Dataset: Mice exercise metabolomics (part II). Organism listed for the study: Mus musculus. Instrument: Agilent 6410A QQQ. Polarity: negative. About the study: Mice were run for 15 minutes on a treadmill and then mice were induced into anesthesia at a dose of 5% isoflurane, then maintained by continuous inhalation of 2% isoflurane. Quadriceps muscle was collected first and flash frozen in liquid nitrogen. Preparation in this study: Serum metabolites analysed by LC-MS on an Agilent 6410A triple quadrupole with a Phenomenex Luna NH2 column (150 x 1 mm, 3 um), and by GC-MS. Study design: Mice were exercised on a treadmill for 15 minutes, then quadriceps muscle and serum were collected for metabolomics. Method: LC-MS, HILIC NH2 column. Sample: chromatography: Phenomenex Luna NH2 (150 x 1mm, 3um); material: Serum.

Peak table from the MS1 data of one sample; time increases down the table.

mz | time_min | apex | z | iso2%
444.978 | 30.04 | 6.9e2 | - | -
190.021 | 30.04 | 6.6e2 | - | -
329.100 | 30.05 | 8.1e2 | - | -
180.996 | 30.05 | 7.1e2 | - | -
325.029 | 30.07 | 1.6e3 | - | -
292.897 | 30.07 | 1.2e3 | - | -
350.866 | 30.07 | 7.8e2 | - | -
262.071 | 30.07 | 6.7e2 | - | -
209.939 | 30.09 | 1.6e3 | - | -
334.151 | 30.09 | 1.0e3 | - | -
310.909 | 30.10 | 7.7e2 | - | -
160.849 | 30.10 | 6.9e2 | - | -
345.097 | 30.12 | 8.6e2 | - | -
380.984 | 30.12 | 7.0e2 | - | -
234.925 | 30.14 | 1.7e3 | - | -
494.970 | 30.14 | 9.1e2 | - | -
234.006 | 30.14 | 7.8e2 | - | -
1033.987 | 30.14 | 7.1e2 | - | -
256.245 | 30.15 | 1.1e3 | - | -
196.909 | 30.15 | 9.2e2 | - | -
241.222 | 30.15 | 8.5e2 | - | -
59.021 | 30.15 | 7.0e2 | - | -
287.917 | 30.17 | 1.4e3 | - | -
444.984 | 30.17 | 7.9e2 | - | -
350.866 | 30.20 | 7.0e2 | - | -
332.923 | 30.22 | 1.1e3 | - | -
430.982 | 30.22 | 7.1e2 | - | -
325.022 | 30.24 | 1.3e3 | - | -
174.959 | 30.24 | 1.0e3 | - | -
173.961 | 30.24 | 9.3e2 | - | -
136.895 | 30.24 | 7.1e2 | - | -
195.814 | 30.29 | 1.8e3 | - | -
195.034 | 30.29 | 9.4e2 | - | -
806.990 | 30.29 | 8.9e2 | - | -
162.845 | 30.29 | 7.4e2 | - | -
171.142 | 30.30 | 1.6e3 | - | -
274.058 | 30.30 | 9.1e2 | - | -
494.976 | 30.30 | 6.6e2 | - | -
259.926 | 30.32 | 9.1e2 | - | -
326.035 | 30.34 | 7.2e2 | - | -
417.076 | 30.35 | 1.5e3 | - | -
271.162 | 30.35 | 9.4e2 | - | -
311.915 | 30.35 | 7.8e2 | - | -
241.220 | 30.35 | 7.7e2 | - | -
325.025 | 30.37 | 1.6e3 | - | -
130.996 | 30.37 | 8.5e2 | - | -
313.912 | 30.37 | 7.0e2 | - | -
257.822 | 30.39 | 7.6e2 | - | -
136.894 | 30.40 | 8.6e2 | - | -
174.064 | 30.40 | 7.7e2 | - | -
352.856 | 30.42 | 7.8e2 | - | -
234.925 | 30.44 | 1.9e3 | - | -
230.989 | 30.44 | 1.1e3 | - | -
196.906 | 30.44 | 9.0e2 | - | -
345.092 | 30.44 | 8.8e2 | - | -
284.271 | 30.44 | 8.0e2 | - | -
160.843 | 30.44 | 7.9e2 | - | -
341.033 | 30.44 | 7.0e2 | - | -
208.075 | 30.45 | 1.9e3 | - | -
257.931 | 30.45 | 1.0e3 | - | -
330.083 | 30.45 | 6.7e2 | - | -
644.963 | 30.47 | 8.6e2 | - | -
197.812 | 30.49 | 2.0e3 | - | -
272.886 | 30.49 | 1.8e3 | - | -
143.111 | 30.49 | 1.6e3 | - | -
115.080 | 30.49 | 1.3e3 | - | -
173.964 | 30.49 | 1.1e3 | - | -
214.918 | 30.49 | 9.9e2 | - | -
162.843 | 30.49 | 7.6e2 | - | -
289.910 | 30.49 | 7.3e2 | - | -
195.039 | 30.50 | 8.9e2 | - | -
141.019 | 30.50 | 7.5e2 | - | -
177.045 | 30.52 | 1.2e3 | - | -
310.908 | 30.52 | 6.9e2 | - | -
280.990 | 30.54 | 8.1e2 | - | -
316.067 | 30.54 | 7.1e2 | - | -
209.937 | 30.57 | 1.5e3 | - | -
174.960 | 30.57 | 1.0e3 | - | -
332.920 | 30.57 | 9.9e2 | - | -
250.986 | 30.57 | 8.9e2 | - | -
330.975 | 30.57 | 8.4e2 | - | -
330.922 | 30.59 | 1.7e3 | - | -
364.893 | 30.59 | 1.1e3 | - | -
329.098 | 30.59 | 7.4e2 | - | -
180.993 | 30.59 | 7.2e2 | - | -
274.055 | 30.60 | 1.2e3 | - | -
199.810 | 30.60 | 1.0e3 | - | -
380.979 | 30.60 | 7.5e2 | - | -
396.871 | 30.60 | 7.0e2 | - | -
173.960 | 30.62 | 8.6e2 | - | -
271.163 | 30.62 | 7.6e2 | - | -
134.898 | 30.65 | 1.9e3 | - | -
339.038 | 30.65 | 1.3e3 | - | -
235.189 | 30.65 | 1.1e3 | - | -
129.095 | 30.65 | 1.0e3 | - | -
350.858 | 30.65 | 8.1e2 | - | -
124.011 | 30.65 | 6.9e2 | - | -
263.058 | 30.67 | 1.5e3 | - | -
248.048 | 30.67 | 1.4e3 | - | -
209.072 | 30.67 | 1.1e3 | - | -
